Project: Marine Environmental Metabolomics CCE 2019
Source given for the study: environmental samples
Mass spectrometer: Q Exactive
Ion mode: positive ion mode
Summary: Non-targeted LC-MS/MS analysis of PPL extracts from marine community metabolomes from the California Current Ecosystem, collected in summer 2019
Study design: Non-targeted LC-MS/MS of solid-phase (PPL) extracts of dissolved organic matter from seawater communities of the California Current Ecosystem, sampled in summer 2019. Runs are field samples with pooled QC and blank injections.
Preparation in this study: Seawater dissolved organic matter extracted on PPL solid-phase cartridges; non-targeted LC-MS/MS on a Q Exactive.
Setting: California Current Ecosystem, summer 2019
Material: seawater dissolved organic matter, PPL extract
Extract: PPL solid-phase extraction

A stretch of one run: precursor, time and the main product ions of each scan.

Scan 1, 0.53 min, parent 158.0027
* 78.998 = 20
* 97.008 = 59
* 106.992 = 90
* 125.003 = 100

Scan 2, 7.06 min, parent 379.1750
* 107.086 = 34
* 119.086 = 35
* 121.101 = 32
* 133.101 = 34
* 135.080 = 30
* 145.102 = 29
* 149.096 = 28
* 157.101 = 35
* 159.117 = 31
* 171.117 = 43
* 173.096 = 27
* 173.133 = 27
* 199.112 = 32
* 217.123 = 27
* 227.107 = 29
* 227.143 = 33
* 229.122 = 30
* 241.122 = 29
* 255.138 = 50
* 269.154 = 44
* 273.149 = 42
* 283.133 = 28
* 287.164 = 31
* 297.148 = 52
* 301.144 = 46
* 315.159 = 65
* 315.195 = 27
* 316.161 = 33
* 319.154 = 39
* 333.170 = 61
* 343.154 = 54
* 344.157 = 42
* 361.163 = 90
* 361.202 = 47
* 362.166 = 78
* 379.173 = 100

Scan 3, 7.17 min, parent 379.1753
* 107.086 = 34
* 109.065 = 37
* 119.086 = 32
* 121.101 = 30
* 123.081 = 30
* 133.101 = 32
* 135.080 = 31
* 145.101 = 32
* 157.102 = 38
* 161.096 = 29
* 171.117 = 42
* 173.096 = 34
* 185.132 = 31
* 199.112 = 29
* 213.127 = 42
* 231.138 = 31
* 241.122 = 31
* 255.139 = 54
* 269.154 = 43
* 273.149 = 34
* 283.133 = 42
* 287.165 = 34
* 297.149 = 55
* 301.144 = 43
* 315.159 = 77
* 315.196 = 33
* 316.162 = 30
* 319.154 = 65
* 333.170 = 58
* 343.154 = 53
* 343.192 = 36
* 344.157 = 47
* 361.164 = 97
* 361.202 = 36
* 362.164 = 52
* 379.174 = 100

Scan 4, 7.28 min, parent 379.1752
* 81.070 = 30
* 95.086 = 34
* 107.086 = 35
* 119.086 = 36
* 121.102 = 35
* 133.101 = 35
* 135.081 = 29
* 145.101 = 35
* 157.101 = 29
* 159.117 = 39
* 171.117 = 43
* 173.096 = 34
* 185.132 = 32
* 213.127 = 31
* 217.123 = 29
* 227.108 = 31
* 227.142 = 31
* 241.121 = 38
* 255.139 = 45
* 269.154 = 46
* 273.148 = 41
* 283.133 = 31
* 297.148 = 39
* 301.143 = 49
* 315.159 = 70
* 315.196 = 38
* 316.162 = 34
* 319.154 = 29
* 333.169 = 68
* 343.154 = 53
* 343.191 = 31
* 344.157 = 49
* 361.164 = 89
* 361.202 = 35
* 362.166 = 61
* 379.173 = 100

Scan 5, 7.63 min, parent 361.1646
* 93.071 = 11
* 107.086 = 15
* 109.065 = 16
* 119.086 = 13
* 121.102 = 11
* 131.085 = 11
* 135.081 = 16
* 145.101 = 15
* 157.101 = 14
* 159.117 = 12
* 161.096 = 11
* 171.117 = 16
* 185.096 = 11
* 185.133 = 11
* 197.133 = 14
* 209.133 = 11
* 211.112 = 11
* 213.127 = 12
* 223.112 = 12
* 227.143 = 12
* 237.128 = 13
* 253.158 = 14
* 255.138 = 19
* 269.154 = 19
* 279.139 = 11
* 283.133 = 13
* 283.169 = 13
* 297.149 = 31
* 297.185 = 19
* 301.144 = 16
* 315.158 = 29
* 325.143 = 17
* 325.180 = 16
* 343.154 = 36
* 343.192 = 26
* 361.163 = 100

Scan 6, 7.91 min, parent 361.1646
* 81.071 = 16
* 93.070 = 14
* 95.086 = 15
* 105.070 = 14
* 107.086 = 21
* 119.086 = 16
* 121.102 = 15
* 135.081 = 16
* 145.102 = 17
* 157.101 = 16
* 159.117 = 16
* 171.117 = 20
* 173.096 = 16
* 183.117 = 17
* 199.112 = 14
* 209.133 = 18
* 213.126 = 14
* 229.123 = 14
* 237.127 = 15
* 241.122 = 18
* 241.159 = 18
* 255.137 = 25
* 269.154 = 29
* 283.133 = 18
* 283.169 = 17
* 297.148 = 23
* 297.185 = 29
* 301.144 = 22
* 301.180 = 16
* 315.159 = 27
* 315.195 = 19
* 325.142 = 22
* 325.175 = 23
* 343.153 = 42
* 343.191 = 43
* 361.163 = 100

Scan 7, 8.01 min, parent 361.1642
* 81.070 = 14
* 93.070 = 18
* 95.086 = 13
* 105.070 = 14
* 107.086 = 20
* 119.086 = 13
* 121.101 = 15
* 135.081 = 15
* 145.101 = 18
* 157.101 = 22
* 159.117 = 16
* 161.096 = 15
* 171.117 = 17
* 173.096 = 15
* 183.116 = 14
* 187.113 = 13
* 197.133 = 23
* 199.112 = 15
* 209.133 = 14
* 213.128 = 15
* 241.122 = 15
* 255.138 = 22
* 269.153 = 27
* 283.133 = 19
* 283.169 = 13
* 297.148 = 36
* 297.185 = 24
* 301.143 = 19
* 301.180 = 13
* 315.159 = 35
* 315.195 = 15
* 325.143 = 22
* 325.180 = 22
* 343.154 = 35
* 343.191 = 39
* 361.163 = 100

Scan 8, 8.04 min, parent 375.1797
* 81.071 = 8
* 95.086 = 9
* 105.070 = 8
* 107.086 = 9
* 109.065 = 8
* 119.086 = 10
* 121.101 = 8
* 133.101 = 8
* 135.081 = 8
* 145.101 = 9
* 157.101 = 10
* 159.117 = 8
* 183.117 = 8
* 185.133 = 8
* 195.117 = 8
* 201.127 = 8
* 209.133 = 8
* 211.112 = 8
* 211.148 = 8
* 213.127 = 10
* 241.123 = 8
* 251.143 = 8
* 255.139 = 9
* 269.154 = 11
* 283.169 = 12
* 293.154 = 8
* 297.149 = 10
* 311.164 = 17
* 311.201 = 8
* 315.160 = 9
* 329.175 = 21
* 339.159 = 13
* 339.196 = 10
* 357.169 = 26
* 357.207 = 16
* 375.179 = 100

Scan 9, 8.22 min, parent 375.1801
* 93.070 = 12
* 95.086 = 13
* 107.086 = 18
* 109.065 = 13
* 109.102 = 11
* 119.086 = 17
* 121.102 = 14
* 133.101 = 17
* 145.101 = 15
* 149.096 = 11
* 157.101 = 14
* 159.117 = 19
* 161.097 = 13
* 171.117 = 14
* 183.117 = 13
* 187.112 = 12
* 195.117 = 11
* 197.133 = 13
* 209.133 = 12
* 211.148 = 16
* 213.127 = 12
* 223.148 = 14
* 237.127 = 13
* 255.138 = 20
* 269.154 = 23
* 283.169 = 18
* 297.149 = 14
* 311.164 = 25
* 311.201 = 17
* 315.160 = 12
* 329.175 = 27
* 339.158 = 19
* 339.196 = 18
* 357.169 = 36
* 357.207 = 27
* 375.178 = 100

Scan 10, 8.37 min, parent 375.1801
* 81.070 = 14
* 93.070 = 14
* 95.086 = 13
* 105.070 = 12
* 107.086 = 13
* 109.065 = 12
* 109.102 = 12
* 119.086 = 16
* 121.102 = 13
* 133.101 = 15
* 135.081 = 11
* 145.102 = 12
* 157.102 = 16
* 159.081 = 12
* 171.117 = 12
* 173.096 = 11
* 183.117 = 16
* 185.133 = 12
* 203.107 = 13
* 211.148 = 13
* 223.149 = 11
* 241.123 = 13
* 255.139 = 11
* 269.154 = 14
* 283.170 = 15
* 297.149 = 14
* 311.164 = 14
* 311.200 = 16
* 315.159 = 17
* 329.175 = 18
* 329.212 = 13
* 339.163 = 15
* 339.197 = 15
* 357.169 = 32
* 357.207 = 28
* 375.179 = 100

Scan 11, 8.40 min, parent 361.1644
* 81.070 = 19
* 93.070 = 14
* 95.086 = 17
* 105.070 = 15
* 107.086 = 18
* 119.086 = 20
* 121.101 = 14
* 133.102 = 14
* 145.101 = 20
* 157.101 = 23
* 159.117 = 17
* 171.117 = 22
* 173.133 = 15
* 183.117 = 14
* 185.133 = 19
* 197.133 = 15
* 209.133 = 16
* 213.128 = 16
* 223.148 = 14
* 229.122 = 14
* 237.128 = 14
* 241.123 = 17
* 255.137 = 27
* 269.154 = 22
* 283.134 = 16
* 283.169 = 20
* 297.149 = 17
* 297.185 = 19
* 301.181 = 14
* 315.158 = 33
* 315.196 = 32
* 325.143 = 19
* 325.179 = 23
* 343.154 = 33
* 343.191 = 43
* 361.163 = 100

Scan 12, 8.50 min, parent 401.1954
* 81.070 = 15
* 93.071 = 13
* 95.050 = 10
* 95.086 = 14
* 105.070 = 12
* 107.086 = 13
* 109.065 = 13
* 109.102 = 10
* 119.086 = 18
* 123.081 = 10
* 133.101 = 22
* 143.086 = 11
* 157.102 = 14
* 159.117 = 11
* 161.096 = 14
* 163.112 = 10
* 171.117 = 10
* 173.097 = 11
* 185.096 = 11
* 185.133 = 12
* 187.113 = 10
* 195.117 = 12
* 203.106 = 10
* 227.144 = 11
* 249.165 = 10
* 281.153 = 10
* 309.185 = 11
* 323.165 = 10
* 337.179 = 13
* 337.217 = 10
* 355.191 = 15
* 355.230 = 10
* 365.174 = 14
* 383.184 = 27
* 383.224 = 12
* 401.194 = 100

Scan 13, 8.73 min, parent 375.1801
* 95.050 = 18
* 105.070 = 15
* 107.086 = 19
* 119.086 = 20
* 121.101 = 16
* 123.081 = 13
* 131.086 = 14
* 133.101 = 17
* 143.086 = 14
* 145.101 = 19
* 151.076 = 18
* 155.071 = 42
* 157.101 = 13
* 159.117 = 17
* 161.096 = 17
* 171.117 = 15
* 183.116 = 15
* 185.096 = 15
* 185.132 = 17
* 195.117 = 14
* 197.133 = 14
* 209.133 = 16
* 227.107 = 13
* 255.139 = 20
* 269.153 = 20
* 283.170 = 20
* 297.149 = 17
* 311.164 = 17
* 311.201 = 21
* 315.159 = 22
* 329.175 = 22
* 339.158 = 18
* 339.195 = 17
* 357.170 = 26
* 357.209 = 32
* 375.178 = 100

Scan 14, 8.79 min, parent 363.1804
* 95.086 = 37
* 107.086 = 30
* 109.065 = 23
* 109.101 = 26
* 119.086 = 28
* 121.101 = 31
* 123.081 = 26
* 133.101 = 32
* 135.081 = 29
* 145.102 = 28
* 157.101 = 27
* 159.081 = 23
* 159.117 = 27
* 171.117 = 24
* 173.096 = 25
* 183.117 = 24
* 185.133 = 31
* 197.132 = 30
* 215.107 = 28
* 239.143 = 27
* 253.160 = 24
* 255.174 = 47
* 257.154 = 23
* 271.169 = 27
* 281.154 = 29
* 285.149 = 33
* 299.165 = 36
* 299.201 = 23
* 303.159 = 26
* 317.175 = 30
* 327.158 = 61
* 327.196 = 27
* 345.169 = 53
* 345.207 = 39
* 346.173 = 32
* 363.179 = 100

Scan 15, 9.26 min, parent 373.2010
* 81.070 = 13
* 86.097 = 17
* 93.070 = 12
* 95.086 = 11
* 105.070 = 14
* 107.086 = 15
* 109.065 = 11
* 109.101 = 14
* 119.086 = 20
* 121.101 = 14
* 123.081 = 27
* 133.101 = 15
* 135.081 = 13
* 145.101 = 11
* 146.118 = 11
* 147.081 = 11
* 149.096 = 11
* 157.101 = 16
* 159.117 = 15
* 161.096 = 14
* 171.117 = 12
* 187.112 = 13
* 199.111 = 13
* 211.148 = 11
* 213.127 = 11
* 225.127 = 14
* 239.144 = 14
* 255.137 = 12
* 295.169 = 11
* 309.185 = 21
* 313.180 = 14
* 327.195 = 22
* 337.180 = 17
* 355.153 = 14
* 355.190 = 38
* 373.200 = 100

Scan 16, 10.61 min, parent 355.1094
* 79.055 = 9
* 81.070 = 18
* 91.055 = 8
* 93.071 = 11
* 95.050 = 7
* 95.086 = 14
* 105.070 = 17
* 107.086 = 13
* 109.065 = 8
* 109.102 = 15
* 119.086 = 15
* 121.102 = 16
* 123.081 = 10
* 131.086 = 7
* 133.102 = 14
* 135.080 = 8
* 135.117 = 10
* 145.102 = 11
* 147.117 = 14
* 149.096 = 7
* 157.102 = 10
* 161.097 = 9
* 165.070 = 9
* 166.078 = 14
* 173.133 = 6
* 185.133 = 7
* 189.091 = 8
* 197.133 = 9
* 201.127 = 7
* 203.143 = 7
* 207.118 = 8
* 255.138 = 8
* 323.165 = 8
* 323.197 = 8
* 337.217 = 18
* 355.110 = 100

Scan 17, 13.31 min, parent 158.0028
* 78.998 = 22
* 97.008 = 57
* 98.097 = 5
* 106.992 = 81
* 125.003 = 100

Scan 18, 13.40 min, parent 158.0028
* 78.998 = 21
* 97.008 = 54
* 98.097 = 5
* 106.992 = 84
* 125.003 = 100

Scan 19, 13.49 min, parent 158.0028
* 78.998 = 19
* 97.008 = 55
* 98.097 = 6
* 106.992 = 80
* 125.003 = 100

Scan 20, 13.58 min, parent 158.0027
* 78.998 = 19
* 97.008 = 57
* 98.097 = 7
* 106.992 = 87
* 111.969 = 4
* 125.003 = 100

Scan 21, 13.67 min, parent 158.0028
* 78.998 = 19
* 97.008 = 57
* 98.097 = 6
* 106.992 = 84
* 125.003 = 100

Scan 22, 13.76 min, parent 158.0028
* 78.998 = 19
* 97.008 = 55
* 98.097 = 5
* 106.992 = 85
* 111.969 = 6
* 125.003 = 100

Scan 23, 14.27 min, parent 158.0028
* 78.998 = 19
* 97.008 = 57
* 106.992 = 89
* 125.003 = 100

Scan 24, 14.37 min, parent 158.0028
* 78.998 = 17
* 97.008 = 57
* 106.992 = 82
* 125.003 = 100

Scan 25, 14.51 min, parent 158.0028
* 78.998 = 23
* 97.008 = 63
* 98.097 = 5
* 106.992 = 92
* 125.003 = 100

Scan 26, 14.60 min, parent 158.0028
* 78.998 = 19
* 97.008 = 55
* 98.097 = 4
* 106.992 = 82
* 125.003 = 100

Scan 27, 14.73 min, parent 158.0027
* 78.998 = 18
* 97.008 = 53
* 106.992 = 78
* 125.003 = 100

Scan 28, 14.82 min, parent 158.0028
* 78.998 = 17
* 97.008 = 56
* 98.097 = 5
* 106.992 = 83
* 125.003 = 100

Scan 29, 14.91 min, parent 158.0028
* 78.998 = 21
* 97.008 = 57
* 106.992 = 81
* 125.003 = 100
